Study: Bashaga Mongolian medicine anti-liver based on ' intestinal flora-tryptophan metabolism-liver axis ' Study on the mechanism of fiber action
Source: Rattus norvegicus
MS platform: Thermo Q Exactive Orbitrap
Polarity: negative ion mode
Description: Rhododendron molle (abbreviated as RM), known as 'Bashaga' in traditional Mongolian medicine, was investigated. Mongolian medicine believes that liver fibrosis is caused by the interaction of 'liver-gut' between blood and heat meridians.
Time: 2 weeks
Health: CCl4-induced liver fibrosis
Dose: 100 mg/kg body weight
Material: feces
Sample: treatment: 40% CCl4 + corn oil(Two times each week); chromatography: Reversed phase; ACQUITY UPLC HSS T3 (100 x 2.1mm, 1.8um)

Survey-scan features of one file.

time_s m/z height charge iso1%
252 316.135 2.9e5 - -
252 542.315 2.7e5 - -
252 295.155 2.3e5 - -
252 597.274 2.1e5 - -
252 464.310 1.9e5 - -
252 406.115 1.8e5 - -
252 445.189 1.4e5 - -
252 484.255 1.4e5 - -
252 371.207 1.4e5 - -
252 877.367 1.4e5 - -
252 479.264 1.1e5 - -
252 485.260 9.2e4 - -
252 463.290 9.1e4 - -
254 629.260 4.6e5 1 32
254 239.092 3.2e5 - -
254 285.077 2.8e5 - -
254 643.239 2.6e5 - -
254 839.311 1.4e5 - -
254 561.309 1.0e5 - -
254 373.307 1.0e5 - -
256 213.113 2.6e5 - -
256 676.223 1.8e5 - -
256 357.080 1.3e5 - -
259 498.289 5.2e5 1 49
259 611.344 5.1e5 1 43
259 399.184 4.4e5 - -
259 486.271 4.1e5 1 37
259 496.274 3.3e5 1 50
259 445.328 2.4e5 - -
259 491.264 2.3e5 - -
259 459.252 1.5e5 - -
259 311.186 1.5e5 - -
259 511.273 1.3e5 - -
259 247.101 1.1e5 - -
259 511.237 9.5e4 - -
259 829.545 6.1e4 - -
261 449.254 4.3e5 1 29
261 646.213 4.2e5 - -
261 385.093 4.2e5 - -
261 491.301 4.1e5 1 33
261 477.286 3.8e5 1 36
261 599.250 3.5e5 - -
261 481.280 3.1e5 - -
261 525.343 2.9e5 1 34
261 379.176 2.7e5 - -
261 401.233 2.3e5 - -
261 399.148 2.1e5 - -
261 309.171 2.0e5 - -
261 368.216 1.9e5 - -
261 251.128 1.7e5 - -
261 425.255 1.6e5 - -
261 449.200 1.6e5 - -
261 421.225 1.2e5 - -
261 499.237 1.2e5 - -
261 307.155 1.0e5 - -
261 565.247 9.3e4 - -
261 335.186 8.3e4 - -
261 443.211 6.3e4 - -
263 493.317 4.9e5 1 31
263 464.218 4.8e5 - -
263 523.327 3.7e5 - -
263 393.228 3.3e5 1 36
263 473.326 2.6e5 - -
263 347.151 2.4e5 - -
263 467.231 2.3e5 - -
263 519.296 1.6e5 - -
263 465.249 1.5e5 - -
263 567.187 1.5e5 - -
263 641.223 1.5e5 - -
263 515.285 1.4e5 - -
263 436.255 1.2e5 - -
263 259.155 9.9e4 - -
263 345.171 9.2e4 - -
263 414.231 8.6e4 - -
263 573.310 8.1e4 - -
263 461.252 7.6e4 - -
265 551.358 5.1e5 1 31
265 361.286 4.3e5 - -
265 553.338 4.3e5 1 26
265 537.176 4.3e5 1 31
265 293.139 3.4e5 - -
265 469.263 2.7e5 - -
265 569.239 2.6e5 - -
265 467.211 2.0e5 - -
265 473.072 1.8e5 - -
265 505.281 1.7e5 - -
265 501.285 1.7e5 - -
265 595.181 1.5e5 - -
265 136.862 1.2e5 - -
265 349.167 1.0e5 - -
265 255.160 9.0e4 - -
265 526.302 8.6e4 - -
265 585.273 6.9e4 - -
265 313.202 6.7e4 - -
267 443.256 4.6e5 1 37
267 492.258 2.4e5 - -
267 507.205 2.2e5 - -
267 355.249 2.1e5 - -
267 225.113 2.0e5 - -
267 351.181 1.8e5 - -
267 224.826 1.7e5 - -
267 397.223 1.4e5 - -
267 831.561 1.2e5 - -
267 837.295 1.1e5 - -
267 396.247 9.9e4 - -
267 427.179 8.5e4 - -
269 517.098 5.2e5 - -
269 553.319 3.3e5 - -
269 609.328 1.8e5 - -
269 455.265 1.6e5 - -
269 807.284 1.2e5 - -
269 553.247 1.0e5 - -
269 490.289 7.9e4 - -
269 278.606 7.4e4 - -
272 497.348 3.0e5 1 49
272 463.270 1.1e5 - -
272 451.216 1.1e5 - -
272 431.244 7.9e4 - -
274 343.119 4.6e5 - -
274 347.186 3.2e5 - -
274 473.255 3.0e5 1 31
274 242.176 1.9e5 - -
274 457.281 9.3e4 - -
274 484.255 6.8e4 - -
276 448.306 4.8e5 - -
276 329.066 4.2e5 - -
276 505.317 3.9e5 1 35
276 519.333 3.9e5 - -
276 403.925 3.9e5 - -
276 349.238 3.6e5 - -
276 316.116 3.6e5 - -
276 419.280 2.8e5 - -
276 465.286 2.3e5 - -
276 377.233 2.2e5 - -
276 539.268 2.0e5 - -
276 428.228 1.9e5 - -
276 405.192 1.8e5 - -
276 543.299 1.7e5 - -
276 525.252 1.5e5 - -
276 433.221 1.4e5 - -
276 244.069 1.4e5 - -
276 587.325 1.4e5 - -
276 751.231 1.0e5 - -
276 259.181 9.9e4 - -
276 335.186 8.9e4 - -
276 510.351 6.9e4 - -
278 177.055 5.4e5 - -
278 351.217 4.6e5 - -
278 837.548 4.5e5 - -
278 549.343 4.5e5 1 31
278 531.299 4.0e5 1 30
278 377.199 3.8e5 - -
278 395.243 3.8e5 - -
278 578.228 3.2e5 - -
278 135.970 3.0e5 - -
278 462.203 2.9e5 - -
278 331.122 2.7e5 - -
278 895.592 2.7e5 - -
278 545.278 2.5e5 - -
278 529.283 2.5e5 - -
278 445.255 2.1e5 - -
278 357.228 2.0e5 - -
278 445.113 1.9e5 - -
278 447.275 1.8e5 - -
278 427.317 1.7e5 - -
278 374.105 1.7e5 - -
278 237.112 1.7e5 - -
278 331.212 1.6e5 - -
278 425.291 1.5e5 - -
278 183.138 1.4e5 - -
278 580.312 1.3e5 - -
278 559.293 1.2e5 - -
278 873.607 1.0e5 - -
278 586.359 1.0e5 - -
278 439.252 9.5e4 - -
280 491.119 5.0e5 - -
280 371.243 4.8e5 1 23
280 513.288 3.6e5 1 34
280 813.551 3.3e5 1 56
280 293.139 2.9e5 - -
280 361.202 2.8e5 - -
280 611.212 2.8e5 - -
280 438.177 2.6e5 1 44
280 507.332 2.6e5 1 40
280 528.317 2.5e5 - -
280 523.272 2.3e5 - -
280 537.254 2.3e5 - -
280 533.312 2.2e5 - -
280 419.210 2.2e5 - -
280 359.207 2.1e5 - -
280 541.283 2.0e5 - -
280 505.353 1.3e5 - -
280 550.300 1.3e5 - -
280 674.207 1.2e5 - -
280 441.194 1.1e5 - -
280 499.237 1.0e5 - -
282 941.509 2.9e5 - -
282 487.237 2.8e5 - -
282 496.336 1.6e5 - -
282 451.306 1.1e5 - -
